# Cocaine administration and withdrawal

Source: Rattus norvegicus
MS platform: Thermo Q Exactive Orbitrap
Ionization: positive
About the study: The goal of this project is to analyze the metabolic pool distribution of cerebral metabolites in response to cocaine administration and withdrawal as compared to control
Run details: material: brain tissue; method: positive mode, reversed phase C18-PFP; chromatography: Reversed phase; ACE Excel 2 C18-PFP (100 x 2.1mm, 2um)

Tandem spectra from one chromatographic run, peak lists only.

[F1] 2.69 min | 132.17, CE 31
# Mass | rel_int
86.13 | 1.00

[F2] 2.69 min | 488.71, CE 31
# Mass | rel_int
156.14 | 0.05
165.13 | 0.18
242.09 | 0.11
259.09 | 0.44
260.07 | 0.05
276.16 | 1.00
277.16 | 0.17
423.39 | 0.04
440.72 | 0.06
449.30 | 0.07
453.83 | 0.04
475.11 | 0.04
477.99 | 0.04
479.83 | 0.48

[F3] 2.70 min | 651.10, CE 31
# Mass | rel_int
242.14 | 0.05
259.14 | 0.09
276.12 | 0.32
277.19 | 0.04
535.99 | 0.06
553.18 | 0.15
553.81 | 0.04
559.34 | 1.00
560.30 | 0.04
592.29 | 0.03
605.30 | 0.08
633.62 | 0.05
639.42 | 0.18
640.20 | 0.04

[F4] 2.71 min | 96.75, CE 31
# Mass | rel_int
55.14 | 0.41
67.13 | 0.10
69.10 | 1.00
79.20 | 0.70
82.34 | 0.04

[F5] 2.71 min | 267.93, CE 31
# Mass | rel_int
126.15 | 0.34
182.24 | 0.46
190.15 | 0.35
211.18 | 1.00
212.21 | 0.17
221.13 | 0.20
222.07 | 0.23
224.16 | 0.16
225.11 | 0.15
239.10 | 0.18
240.03 | 0.27
249.15 | 0.71
250.19 | 0.46
251.13 | 0.36

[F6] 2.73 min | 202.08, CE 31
# Mass | rel_int
154.11 | 0.05
155.14 | 0.28
156.07 | 1.00
157.05 | 0.06
183.94 | 0.03
185.06 | 0.10

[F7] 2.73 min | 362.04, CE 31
# Mass | rel_int
344.17 | 1.00

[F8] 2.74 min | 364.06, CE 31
# Mass | rel_int
345.10 | 0.50
346.11 | 1.00

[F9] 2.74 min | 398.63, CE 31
# Mass | rel_int
200.13 | 0.51
243.99 | 0.36
246.13 | 0.60
292.15 | 0.50
314.33 | 0.44
339.12 | 0.73
341.25 | 0.78
352.10 | 1.00
354.16 | 0.56
379.25 | 0.59
380.49 | 0.99
381.28 | 0.45
382.22 | 0.69
390.80 | 0.37

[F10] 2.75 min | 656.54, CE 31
# Mass | rel_int
245.16 | 0.04
563.10 | 0.04
586.83 | 0.03
591.36 | 0.03
595.47 | 0.19
623.34 | 0.09
627.74 | 0.03
630.57 | 0.03
636.67 | 0.05
639.29 | 0.03
643.12 | 0.08
644.16 | 0.05
644.83 | 1.00
647.53 | 0.11

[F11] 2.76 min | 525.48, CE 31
# Mass | rel_int
156.19 | 0.04
181.16 | 0.05
217.21 | 0.12
245.08 | 0.23
416.13 | 0.07
427.15 | 0.10
476.62 | 0.20
483.91 | 1.00
495.14 | 0.04
506.32 | 0.05
511.50 | 0.86
512.42 | 0.11
514.85 | 0.31
515.72 | 0.20

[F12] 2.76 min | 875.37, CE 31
# Mass | rel_int
663.90 | 0.32
674.17 | 0.19
793.12 | 0.19
793.94 | 0.28
817.08 | 0.30
823.21 | 1.00
824.14 | 0.22
829.11 | 0.24
830.18 | 0.37
831.05 | 0.33
836.45 | 0.50
853.67 | 0.25
862.86 | 0.55
863.62 | 0.23

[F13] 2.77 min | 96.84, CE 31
# Mass | rel_int
55.12 | 0.44
67.22 | 0.16
68.18 | 0.17
69.18 | 0.92
79.07 | 1.00
82.18 | 0.02
97.05 | 0.03

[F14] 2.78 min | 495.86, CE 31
# Mass | rel_int
165.08 | 0.12
242.23 | 0.07
259.11 | 0.31
260.26 | 0.06
276.12 | 1.00
277.17 | 0.16
440.77 | 0.04
449.26 | 0.06
450.38 | 0.05
454.44 | 0.03
478.09 | 0.04
482.28 | 0.09
486.81 | 0.37
487.55 | 0.10

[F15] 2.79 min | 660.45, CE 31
# Mass | rel_int
242.01 | 0.02
259.13 | 0.10
276.09 | 0.25
277.21 | 0.04
437.23 | 0.02
550.10 | 0.05
562.61 | 0.11
568.74 | 1.00
605.59 | 0.06
614.87 | 0.06
642.81 | 0.02
645.97 | 0.04
648.52 | 0.10
649.17 | 0.06

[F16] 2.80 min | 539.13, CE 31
# Mass | rel_int
377.18 | 1.00

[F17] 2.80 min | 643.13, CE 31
# Mass | rel_int
379.32 | 0.14
427.33 | 0.05
450.30 | 0.20
496.07 | 0.06
551.39 | 0.07
580.98 | 0.11
586.72 | 0.60
587.36 | 0.83
598.98 | 0.10
604.70 | 0.06
610.48 | 0.05
619.51 | 1.00
624.38 | 0.05
631.19 | 0.08

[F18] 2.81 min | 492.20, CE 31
# Mass | rel_int
165.21 | 0.12
242.10 | 0.14
259.17 | 0.43
276.07 | 1.00
277.17 | 0.18
350.26 | 0.07
423.23 | 0.05
440.76 | 0.10
449.27 | 0.08
450.57 | 0.08
474.55 | 0.08
478.84 | 0.14
483.32 | 0.47
484.12 | 0.05

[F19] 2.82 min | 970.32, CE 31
# Mass | rel_int
897.14 | 0.17
920.68 | 0.17
926.14 | 0.43
929.73 | 0.65
936.59 | 0.14
940.41 | 0.41
944.03 | 1.00
946.72 | 0.13
947.75 | 0.22
954.08 | 0.15
956.05 | 0.17
957.52 | 0.23
958.19 | 0.13
959.42 | 0.23

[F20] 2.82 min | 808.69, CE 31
# Mass | rel_int
708.34 | 0.21
774.89 | 0.25
776.46 | 0.26
779.19 | 0.23
780.65 | 0.19
782.09 | 0.22
783.48 | 0.26
784.15 | 0.25
786.74 | 1.00
789.67 | 0.26
795.04 | 0.19
795.66 | 0.25
798.24 | 0.30
799.60 | 0.16

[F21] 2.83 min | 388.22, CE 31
# Mass | rel_int
371.19 | 1.00

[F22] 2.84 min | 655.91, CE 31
# Mass | rel_int
223.23 | 0.06
259.17 | 0.12
276.11 | 0.33
277.12 | 0.06
543.12 | 0.10
557.96 | 0.16
563.38 | 0.09
563.99 | 1.00
564.80 | 0.12
600.65 | 0.06
610.05 | 0.11
642.79 | 0.09
644.21 | 0.24
644.92 | 0.06

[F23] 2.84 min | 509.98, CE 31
# Mass | rel_int
177.04 | 0.28
205.09 | 0.32
206.04 | 0.05
333.08 | 0.23
350.22 | 0.03
449.24 | 0.09
450.22 | 0.04
454.54 | 1.00
458.73 | 0.70
459.65 | 0.07
495.05 | 0.03
496.75 | 0.05
497.75 | 0.04
501.01 | 0.08

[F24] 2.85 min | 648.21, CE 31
# Mass | rel_int
242.12 | 0.08
259.21 | 0.13
276.15 | 0.36
277.24 | 0.05
531.40 | 0.08
556.28 | 1.00
556.99 | 0.20
592.96 | 0.06
599.19 | 0.09
599.90 | 0.05
605.46 | 0.04
623.01 | 0.21
630.24 | 0.03
636.37 | 0.29

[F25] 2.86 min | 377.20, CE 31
# Mass | rel_int
243.08 | 1.00
244.14 | 0.12
334.20 | 0.01
359.21 | 0.14
360.17 | 0.03

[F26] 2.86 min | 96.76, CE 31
# Mass | rel_int
55.08 | 0.62
67.00 | 0.08
68.58 | 0.22
69.18 | 1.00
79.04 | 0.53

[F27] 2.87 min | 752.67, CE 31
# Mass | rel_int
566.43 | 0.30
595.84 | 0.26
650.56 | 0.39
664.18 | 0.43
701.71 | 0.30
707.23 | 0.28
724.73 | 0.43
733.28 | 0.59
734.50 | 0.35
735.58 | 0.79
738.20 | 0.66
739.11 | 1.00
739.74 | 0.76
741.27 | 0.55

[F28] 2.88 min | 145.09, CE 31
# Mass | rel_int
85.10 | 1.00
86.09 | 0.06
99.15 | 0.04
103.15 | 0.05
127.05 | 0.49

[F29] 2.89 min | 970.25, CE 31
# Mass | rel_int
922.64 | 0.20
926.08 | 0.33
929.55 | 0.44
930.20 | 0.38
936.92 | 0.23
937.97 | 0.23
940.35 | 0.68
941.28 | 0.33
943.74 | 1.00
944.46 | 0.75
946.62 | 0.22
947.42 | 0.41
957.87 | 0.25
959.61 | 0.33

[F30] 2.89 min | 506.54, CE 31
# Mass | rel_int
177.15 | 0.23
178.18 | 0.03
205.03 | 0.26
206.08 | 0.04
333.18 | 0.11
449.27 | 0.05
450.29 | 0.05
450.98 | 0.99
455.33 | 1.00
463.20 | 0.04
488.52 | 0.08
493.84 | 0.03
494.94 | 0.06
497.46 | 0.09

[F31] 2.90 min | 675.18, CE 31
# Mass | rel_int
333.21 | 0.08
542.96 | 0.08
543.76 | 0.04
557.97 | 0.08
564.05 | 0.24
594.58 | 0.12
595.34 | 0.10
599.84 | 0.09
600.47 | 0.20
601.08 | 1.00
606.63 | 0.21
629.04 | 0.17
656.91 | 0.05
663.20 | 0.26

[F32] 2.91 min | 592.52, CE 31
# Mass | rel_int
217.17 | 0.09
245.20 | 0.15
359.21 | 0.05
416.18 | 0.06
526.85 | 0.11
531.37 | 0.28
545.10 | 0.06
553.43 | 0.13
559.32 | 1.00
560.06 | 0.17
563.28 | 0.12
564.25 | 0.08
579.15 | 0.34
583.47 | 0.52

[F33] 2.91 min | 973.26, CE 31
# Mass | rel_int
919.88 | 0.27
928.90 | 0.18
932.42 | 0.52
933.20 | 0.26
940.16 | 0.25
943.15 | 0.37
944.04 | 0.29
944.90 | 0.27
946.87 | 1.00
950.10 | 0.24
956.60 | 0.18
957.70 | 0.17
960.25 | 0.19
962.15 | 0.27

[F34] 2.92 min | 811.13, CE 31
# Mass | rel_int
777.10 | 0.35
778.30 | 0.15
782.82 | 0.18
783.94 | 0.16
786.11 | 0.42
789.02 | 1.00
789.90 | 0.41
791.87 | 0.24
794.32 | 0.17
795.85 | 0.15
797.38 | 0.19
799.27 | 0.31
800.09 | 0.15
801.68 | 0.21

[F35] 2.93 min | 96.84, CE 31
# Mass | rel_int
55.18 | 0.47
68.06 | 0.49
69.13 | 0.84
79.13 | 1.00
81.03 | 0.04
96.86 | 0.18

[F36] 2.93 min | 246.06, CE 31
# Mass | rel_int
198.06 | 0.01
199.24 | 0.10
200.03 | 1.00
201.05 | 0.04
228.25 | 0.01
228.92 | 0.07

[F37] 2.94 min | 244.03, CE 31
# Mass | rel_int
197.99 | 1.00
199.07 | 0.06
226.92 | 0.11

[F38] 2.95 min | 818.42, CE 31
# Mass | rel_int
478.19 | 0.11
559.17 | 0.18
577.31 | 0.09
644.77 | 0.61
681.55 | 0.12
687.44 | 0.12
736.49 | 0.09
755.44 | 0.27
756.50 | 0.10
763.91 | 0.28
767.83 | 0.10
768.49 | 1.00
793.36 | 0.34
794.01 | 0.13

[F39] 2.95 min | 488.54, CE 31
# Mass | rel_int
198.11 | 0.19
200.09 | 0.16
244.04 | 1.00
245.09 | 0.20
246.00 | 0.77
287.08 | 0.08
304.24 | 0.15
316.11 | 0.15
441.18 | 0.09
459.66 | 0.09
467.23 | 0.09
469.15 | 0.11
470.17 | 0.24
471.13 | 0.19

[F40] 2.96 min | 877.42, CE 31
# Mass | rel_int
517.98 | 0.34
665.52 | 0.40
693.42 | 0.85
699.14 | 0.19
716.77 | 0.28
717.49 | 0.28
726.41 | 1.00
791.76 | 0.79
824.81 | 0.37
830.96 | 0.42
832.33 | 0.31
833.23 | 0.28
840.85 | 0.27
863.74 | 0.19

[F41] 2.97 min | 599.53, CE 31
# Mass | rel_int
217.12 | 0.07
245.07 | 0.16
359.19 | 0.04
416.23 | 0.08
493.11 | 0.06
533.98 | 0.06
538.30 | 0.14
538.99 | 0.07
545.15 | 0.04
562.59 | 0.07
563.33 | 0.05
568.74 | 1.00
586.24 | 0.35
590.48 | 0.39

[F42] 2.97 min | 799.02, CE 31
# Mass | rel_int
546.21 | 0.13
563.23 | 0.18
606.59 | 0.14
673.32 | 0.13
674.22 | 0.23
675.23 | 0.18
691.32 | 0.21
711.19 | 0.32
717.44 | 0.70
739.16 | 0.23
753.07 | 0.32
754.35 | 0.28
760.92 | 0.16
787.10 | 1.00

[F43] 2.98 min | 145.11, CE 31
# Mass | rel_int
85.11 | 1.00
86.05 | 0.06
99.05 | 0.03
103.17 | 0.04
127.03 | 0.46

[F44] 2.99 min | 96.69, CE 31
# Mass | rel_int
55.12 | 0.32
67.82 | 0.39
69.15 | 1.00
79.10 | 0.74
96.99 | 0.07

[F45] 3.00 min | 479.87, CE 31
# Mass | rel_int
245.15 | 0.08
268.14 | 0.09
282.07 | 0.04
332.23 | 0.05
337.67 | 0.22
346.25 | 0.73
347.19 | 0.04
416.18 | 0.09
426.84 | 1.00
449.32 | 0.06
454.48 | 0.16
459.02 | 0.09
462.31 | 0.04
469.13 | 0.09

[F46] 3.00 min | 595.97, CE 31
# Mass | rel_int
217.19 | 0.08
245.16 | 0.19
416.15 | 0.09
488.51 | 0.06
534.99 | 0.36
545.43 | 0.05
558.05 | 0.11
562.76 | 0.14
563.44 | 0.05
564.12 | 1.00
582.66 | 0.33
583.49 | 0.05
586.38 | 0.13
587.07 | 0.25

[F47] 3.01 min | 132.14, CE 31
# Mass | rel_int
86.15 | 1.00

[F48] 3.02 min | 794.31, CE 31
# Mass | rel_int
542.98 | 0.28
563.16 | 0.27
674.46 | 0.42
691.27 | 0.30
706.98 | 0.38
712.61 | 0.67
713.25 | 0.28
748.44 | 0.43
749.60 | 0.42
750.30 | 0.28
755.85 | 0.46
776.35 | 0.28
782.02 | 0.86
782.75 | 1.00

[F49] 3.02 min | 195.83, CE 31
# Mass | rel_int
89.14 | 0.03
114.20 | 0.03
133.07 | 0.03
137.15 | 0.05
138.22 | 0.04
151.07 | 0.04
153.15 | 0.03
154.19 | 0.08
163.91 | 1.00
167.07 | 0.03
168.04 | 0.03
177.09 | 0.10
178.09 | 0.16
179.14 | 0.04

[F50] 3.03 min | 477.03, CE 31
# Mass | rel_int
268.29 | 0.16
332.23 | 0.06
337.69 | 0.31
346.09 | 0.51
346.77 | 0.26
416.15 | 0.08
423.31 | 1.00
424.37 | 0.08
425.13 | 0.07
426.66 | 0.09
451.04 | 0.06
455.53 | 0.11
459.18 | 0.06
466.75 | 0.09

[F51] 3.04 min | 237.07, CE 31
# Mass | rel_int
153.26 | 0.01
178.08 | 0.20
179.17 | 0.02
180.12 | 0.01
181.19 | 0.04
192.20 | 0.02
195.06 | 1.00
196.06 | 0.09
205.03 | 0.01
209.21 | 0.10
219.26 | 0.05
220.09 | 0.22
221.06 | 0.03

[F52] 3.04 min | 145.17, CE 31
# Mass | rel_int
85.09 | 1.00
86.16 | 0.07
99.08 | 0.03
103.19 | 0.04
127.05 | 0.51

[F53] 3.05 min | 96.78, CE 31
# Mass | rel_int
55.17 | 0.42
56.06 | 0.02
67.28 | 0.02
68.05 | 0.26
69.10 | 1.00
78.16 | 0.08
79.20 | 0.97
81.97 | 0.06
97.08 | 0.20

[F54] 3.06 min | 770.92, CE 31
# Mass | rel_int
600.16 | 0.05
608.43 | 0.12
684.08 | 0.08
687.51 | 0.06
692.91 | 0.07
693.53 | 0.49
699.10 | 0.05
717.02 | 0.20
717.63 | 0.09
720.58 | 0.09
724.26 | 0.16
725.85 | 0.14
726.53 | 1.00
727.73 | 0.07

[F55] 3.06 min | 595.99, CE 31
# Mass | rel_int
217.15 | 0.08
244.99 | 0.22
518.17 | 0.08
528.14 | 0.07
562.29 | 0.08
563.03 | 0.28
563.74 | 0.28
564.47 | 0.49
568.71 | 1.00
581.57 | 0.10
582.68 | 0.18
585.91 | 0.21
586.65 | 0.39
587.35 | 0.14

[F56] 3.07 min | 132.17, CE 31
# Mass | rel_int
86.11 | 1.00

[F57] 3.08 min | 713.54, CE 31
# Mass | rel_int
215.22 | 0.03
523.45 | 0.04
642.19 | 0.09
660.43 | 0.07
663.89 | 0.11
665.90 | 0.03
668.84 | 0.03
672.93 | 0.08
675.21 | 1.00
676.28 | 0.09
678.99 | 0.03
679.71 | 0.03
692.37 | 0.06
701.48 | 0.04

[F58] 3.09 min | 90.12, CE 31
# Mass | rel_int
57.09 | 0.03
58.87 | 0.02
61.35 | 0.11
62.13 | 0.19
72.06 | 1.00
73.10 | 0.06

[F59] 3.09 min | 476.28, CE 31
# Mass | rel_int
353.06 | 0.01
459.19 | 1.00

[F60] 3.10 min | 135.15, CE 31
# Mass | rel_int
89.13 | 1.00
93.08 | 0.01
107.17 | 0.05
117.15 | 0.01

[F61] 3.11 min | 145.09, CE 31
# Mass | rel_int
85.10 | 1.00
86.08 | 0.06
99.05 | 0.03
103.16 | 0.05
127.03 | 0.49

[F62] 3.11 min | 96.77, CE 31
# Mass | rel_int
55.05 | 0.74
56.17 | 0.05
66.93 | 0.08
68.20 | 0.28
69.12 | 1.00
79.04 | 0.87
79.69 | 0.05
97.01 | 0.08

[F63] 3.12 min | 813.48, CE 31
# Mass | rel_int
693.04 | 0.14
693.65 | 0.42
717.12 | 0.37
720.12 | 0.06
726.56 | 1.00
766.56 | 0.14
767.20 | 0.06
778.48 | 0.16
779.44 | 0.06
788.58 | 0.06
790.92 | 0.25
791.53 | 0.35
792.33 | 0.06
798.44 | 0.07

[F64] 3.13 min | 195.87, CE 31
# Mass | rel_int
89.13 | 0.02
133.09 | 0.02
135.15 | 0.02
137.10 | 0.02
138.18 | 0.02
151.12 | 0.03
153.10 | 0.02
154.15 | 0.04
163.93 | 1.00
167.04 | 0.01
168.14 | 0.01
177.04 | 0.07
178.06 | 0.08
179.13 | 0.03

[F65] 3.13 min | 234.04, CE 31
# Mass | rel_int
217.10 | 1.00

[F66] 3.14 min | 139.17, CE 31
# Mass | rel_int
81.18 | 0.03
82.52 | 0.01
83.21 | 0.07
93.11 | 0.04
95.09 | 0.04
96.19 | 0.02
97.10 | 0.02
107.08 | 0.15
110.25 | 0.04
111.20 | 0.35
112.09 | 0.04
121.13 | 1.00
122.18 | 0.02
139.21 | 0.38

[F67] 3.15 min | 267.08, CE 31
# Mass | rel_int
207.08 | 0.04
208.06 | 0.25
225.06 | 1.00
226.11 | 0.03
249.07 | 0.28
250.08 | 0.18
251.09 | 0.01

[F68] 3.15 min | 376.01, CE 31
# Mass | rel_int
160.12 | 0.02
329.20 | 0.01
340.11 | 0.03
358.10 | 1.00

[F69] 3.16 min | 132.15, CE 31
# Mass | rel_int
86.11 | 1.00
113.04 | 0.01

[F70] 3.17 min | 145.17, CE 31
# Mass | rel_int
85.12 | 1.00
86.08 | 0.07
89.16 | 0.02
99.14 | 0.03
103.08 | 0.05
127.04 | 0.52

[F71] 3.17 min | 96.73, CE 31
# Mass | rel_int
55.19 | 0.46
67.06 | 0.42
68.20 | 0.06
69.18 | 1.00
79.21 | 0.96
96.89 | 0.13

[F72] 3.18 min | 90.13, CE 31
# Mass | rel_int
57.11 | 0.03
58.27 | 0.02
61.31 | 0.11
62.14 | 0.19
72.02 | 1.00
73.14 | 0.08
90.10 | 0.02

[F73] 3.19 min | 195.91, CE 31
# Mass | rel_int
133.18 | 0.01
137.15 | 0.02
138.22 | 0.02
149.13 | 0.01
150.19 | 0.01
151.08 | 0.02
153.11 | 0.01
154.15 | 0.04
163.96 | 1.00
167.11 | 0.01
177.12 | 0.05
178.11 | 0.07
179.20 | 0.02
181.54 | 0.02

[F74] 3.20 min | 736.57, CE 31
# Mass | rel_int
257.27 | 0.11
258.22 | 0.08
275.15 | 0.16
325.20 | 0.30
454.20 | 0.10
471.26 | 1.00
472.21 | 0.18
570.37 | 0.08
667.81 | 0.08
699.86 | 0.11
717.32 | 0.20
718.49 | 0.08
724.15 | 0.07
726.00 | 0.13

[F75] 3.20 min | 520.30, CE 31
# Mass | rel_int
309.11 | 0.01
353.23 | 0.01
415.23 | 0.01
459.37 | 0.01
485.19 | 0.01
503.18 | 1.00

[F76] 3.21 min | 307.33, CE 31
# Mass | rel_int
138.14 | 0.25
151.17 | 0.17
181.34 | 0.27
182.20 | 1.00
183.20 | 0.18
207.23 | 0.20
208.21 | 0.22
210.24 | 0.16
225.24 | 0.24
226.28 | 0.39
249.25 | 0.59
250.22 | 0.16
251.27 | 0.45
290.22 | 0.19

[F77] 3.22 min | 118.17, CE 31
# Mass | rel_int
72.08 | 1.00
100.14 | 0.04
101.15 | 0.01

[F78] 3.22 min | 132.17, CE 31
# Mass | rel_int
86.26 | 1.00
113.06 | 0.01

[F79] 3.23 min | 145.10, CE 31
# Mass | rel_int
85.11 | 1.00
86.13 | 0.06
89.09 | 0.03
99.10 | 0.03
103.09 | 0.05
127.04 | 0.46

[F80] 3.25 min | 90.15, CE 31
# Mass | rel_int
57.18 | 0.03
61.30 | 0.09
62.16 | 0.20
72.08 | 1.00
73.17 | 0.05

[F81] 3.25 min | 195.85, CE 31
# Mass | rel_int
89.10 | 0.02
137.15 | 0.03
138.17 | 0.03
149.11 | 0.03
150.18 | 0.02
151.17 | 0.03
153.18 | 0.02
154.18 | 0.04
163.89 | 1.00
167.11 | 0.03
168.08 | 0.02
177.20 | 0.06
178.08 | 0.07
179.12 | 0.03

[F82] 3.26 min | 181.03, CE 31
# Mass | rel_int
121.22 | 0.03
123.10 | 0.03
132.13 | 0.05
133.16 | 0.63
134.12 | 1.00
135.09 | 0.24
138.16 | 0.14
149.01 | 0.89
152.11 | 0.09
153.15 | 0.04
161.16 | 0.03
162.09 | 0.42
163.08 | 0.54
164.10 | 0.10

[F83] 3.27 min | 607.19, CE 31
# Mass | rel_int
323.15 | 0.01
326.21 | 0.02
343.03 | 0.01
397.02 | 0.03
399.19 | 0.06
414.06 | 0.08
416.22 | 0.03
492.03 | 0.02
531.14 | 0.06
534.06 | 0.07
544.23 | 0.02
548.12 | 0.03
589.47 | 0.24
590.09 | 1.00

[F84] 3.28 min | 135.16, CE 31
# Mass | rel_int
89.11 | 1.00
93.07 | 0.01
107.03 | 0.05
117.19 | 0.02

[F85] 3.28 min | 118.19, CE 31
# Mass | rel_int
72.09 | 1.00
90.03 | 0.01
100.13 | 0.03
101.18 | 0.01

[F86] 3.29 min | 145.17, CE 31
# Mass | rel_int
85.13 | 1.00
86.08 | 0.06
89.11 | 0.02
99.14 | 0.02
103.13 | 0.05
127.06 | 0.44

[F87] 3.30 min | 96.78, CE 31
# Mass | rel_int
55.03 | 0.30
56.99 | 0.06
69.13 | 1.00
79.09 | 0.46
97.13 | 0.13

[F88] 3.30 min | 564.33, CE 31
# Mass | rel_int
265.24 | 0.01
309.11 | 0.02
353.17 | 0.01
397.10 | 0.01
459.27 | 0.02
503.20 | 0.02
529.31 | 0.01
547.23 | 1.00

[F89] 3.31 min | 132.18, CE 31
# Mass | rel_int
86.24 | 1.00

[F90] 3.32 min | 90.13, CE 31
# Mass | rel_int
57.13 | 0.02
58.14 | 0.01
60.95 | 0.06
62.02 | 0.24
72.05 | 1.00
73.20 | 0.06

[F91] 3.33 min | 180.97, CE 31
# Mass | rel_int
121.25 | 0.03
123.19 | 0.02
132.10 | 0.03
133.15 | 0.60
134.12 | 1.00
135.09 | 0.25
138.15 | 0.17
139.24 | 0.02
149.03 | 0.33
152.12 | 0.08
153.04 | 0.04
162.05 | 0.10
163.02 | 0.24
164.09 | 0.09
